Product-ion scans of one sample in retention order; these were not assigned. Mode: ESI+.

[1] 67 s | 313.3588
100.1155, 0.39
109.1426, 0.38
123.1391, 0.31
131.1459, 0.28
137.1234, 0.39
165.1236, 0.20
182.9809, 0.21
187.2065, 0.22
211.1325, 0.21
219.1673, 0.20
228.2718, 0.21
239.1425, 0.18
251.0536, 0.21
257.1583, 1.00
265.7410, 0.29
267.8611, 0.25
269.1272, 0.33
294.8588, 0.27

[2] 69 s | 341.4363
111.1376, 0.30
123.0302, 0.45
177.1282, 0.19
187.0844, 0.16
210.9594, 0.19
265.3029, 0.27
267.0846, 0.18
278.0843, 0.29
282.1672, 0.50
285.1620, 0.20
297.2285, 0.32
299.8658, 0.18
312.1247, 0.35
322.1297, 1.00
323.1272, 0.18
325.0567, 0.17
327.0530, 0.23
338.1165, 0.31

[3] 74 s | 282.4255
111.0816, 0.14
113.0903, 0.14
115.1551, 0.13
121.0831, 0.26
125.0615, 0.22
134.1155, 0.12
135.1418, 0.21
141.9846, 0.15
149.0504, 0.25
167.0416, 0.14
177.1176, 0.20
219.1757, 0.12
247.1660, 1.00
248.0823, 0.22
263.1049, 0.19
264.0106, 0.21
265.2017, 0.92
266.1669, 0.34

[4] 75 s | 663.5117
335.0848, 0.07
453.0728, 0.06
493.1095, 0.06
495.3380, 0.32
496.1815, 0.22
551.3168, 0.80
552.2668, 0.29
553.2222, 0.07
554.9294, 0.09
588.0099, 0.06
607.2661, 1.00
607.4381, 0.14
608.2821, 0.30
615.6119, 0.06
618.7357, 0.09
625.0844, 0.06
644.1533, 0.07
658.4287, 0.07

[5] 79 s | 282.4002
111.1467, 0.09
123.1010, 0.12
135.1208, 0.22
137.1331, 0.10
149.1244, 0.14
151.0993, 0.13
161.0891, 0.10
163.0826, 0.17
167.1345, 0.09
177.0721, 0.16
209.0846, 0.15
245.0956, 0.11
247.2056, 0.54
248.1815, 0.10
263.1553, 0.26
263.9366, 0.18
265.2180, 1.00
266.1602, 0.50

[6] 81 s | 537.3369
270.2720, 0.53
271.2856, 0.52
281.2405, 0.42
311.2409, 0.40
312.0534, 0.44
348.9368, 0.54
354.7695, 0.40
432.0844, 0.41
446.8655, 0.77
449.0228, 0.40
464.0964, 0.38
475.8628, 0.46
476.0446, 0.57
501.8968, 0.53
507.5532, 0.38
518.0631, 0.52
519.2256, 1.00
520.0572, 0.41

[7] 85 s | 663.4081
441.9965, 0.07
453.0851, 0.07
495.1948, 0.38
496.2317, 0.15
549.2576, 0.10
551.2577, 1.00
551.5475, 0.11
552.2415, 0.31
552.3862, 0.07
553.2926, 0.07
555.1468, 0.08
557.9622, 0.12
564.1771, 0.07
607.2520, 0.95
607.5077, 0.16
608.3629, 0.35
623.2763, 0.09
627.2312, 0.12

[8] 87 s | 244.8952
120.0475, 1.00
136.0842, 0.11
140.9906, 0.16
148.9905, 0.13
159.1469, 0.54
160.0216, 0.47
161.1783, 0.43
174.8658, 0.10
184.1154, 0.15
186.1217, 0.45
187.1871, 0.24
196.9903, 0.12
199.0221, 0.20
201.0219, 0.39
212.2011, 0.17
217.1022, 0.91
228.0402, 0.46
236.0237, 0.13

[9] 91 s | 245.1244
120.0511, 0.79
153.0218, 0.13
157.0529, 0.21
173.1420, 0.11
184.0836, 0.11
185.1156, 0.17
186.1521, 0.39
187.1781, 0.32
193.1464, 0.14
197.0848, 0.31
208.1469, 0.20
215.0405, 0.55
216.0843, 0.14
217.1147, 1.00
221.8342, 0.10
224.8964, 0.09
225.1501, 0.22
226.1686, 0.17

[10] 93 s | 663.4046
378.1159, 0.10
417.1156, 0.08
495.1848, 0.23
496.2794, 0.11
551.2104, 0.77
551.4341, 0.07
551.9618, 0.07
552.2585, 0.39
553.3524, 0.06
555.2406, 0.07
572.8945, 0.09
607.2961, 1.00
607.6250, 0.08
608.3500, 0.47
613.6849, 0.05
619.7708, 0.08
627.8853, 0.09
644.9874, 0.06

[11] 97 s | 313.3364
114.9906, 0.92
132.0219, 0.49
135.0846, 0.50
138.9599, 0.67
153.0228, 0.62
171.8341, 0.72
187.0468, 0.46
239.1820, 0.90
252.0843, 0.47
257.1176, 0.53
263.8978, 0.73
287.1158, 0.74
293.1393, 0.50
293.8353, 0.59
295.0063, 0.93
295.3682, 0.75
296.2371, 1.00
311.8310, 0.75

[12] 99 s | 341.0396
109.0522, 0.41
137.1744, 0.39
153.0658, 0.30
212.1157, 0.34
265.3237, 1.00
265.9446, 0.48
282.3248, 0.38
295.2036, 0.69
304.1572, 0.39
306.0845, 0.39
309.1417, 0.64
309.9505, 0.40
312.2274, 0.45
318.9531, 0.36
322.0289, 0.42
322.2885, 0.45
323.1025, 0.61
323.9222, 0.52

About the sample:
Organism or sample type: Fungi
Mass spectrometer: amaZon X
Preparation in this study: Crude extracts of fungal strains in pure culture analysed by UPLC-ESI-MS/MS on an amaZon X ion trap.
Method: UPLC-ESI-MS/MS, amaZon X
Setting: root endosphere isolate
Material: crude extract of pure fungal culture
Study: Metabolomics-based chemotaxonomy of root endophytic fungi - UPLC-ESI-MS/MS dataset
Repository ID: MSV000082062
